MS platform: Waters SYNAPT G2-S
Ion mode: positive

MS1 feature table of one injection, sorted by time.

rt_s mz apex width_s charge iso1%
424 353.246 2.2e3 45 - -
424 433.327 2.1e3 15 - -
424 469.238 8.3e2 45 - -
424 347.182 7.4e2 62 - -
424 541.297 7.2e2 24 - -
429 163.148 1.6e3 15 - -
429 397.308 1.1e3 15 - -
429 126.972 5.3e2 36 - -
429 195.087 4.6e2 96 - -
432 467.224 1.6e3 12 - -
432 203.180 1.3e3 20 - -
432 493.238 9.4e2 12 - -
432 229.195 8.7e2 40 - -
432 109.102 7.0e2 28 - -
432 527.316 4.5e2 36 - -
432 249.146 4.3e2 35 - -
436 523.284 2.1e3 24 - -
436 297.184 9.6e2 25 - -
436 308.207 8.2e2 20 - -
436 309.205 5.4e2 36 - -
436 363.214 3.9e2 36 - -
436 187.111 3.3e2 28 - -
440 279.231 2.2e3 16 - -
440 117.960 1.2e3 127 - -
440 317.121 8.6e2 13 - -
440 414.271 4.9e2 16 - -
440 481.275 2.4e2 21 - -
444 301.179 1.3e3 20 - -
444 465.208 1.2e3 13 - -
444 215.124 9.9e2 48 - -
444 281.185 8.9e2 20 - -
444 165.991 5.0e2 140 - -
449 271.188 1.1e3 20 - -
449 419.203 1.0e3 16 - -
449 495.253 7.6e2 28 - -
449 355.260 3.1e2 48 - -
449 101.965 3.1e2 72 - -
452 405.223 1.1e3 12 - -
452 149.024 8.2e2 33 - -
452 399.323 6.3e2 15 - -
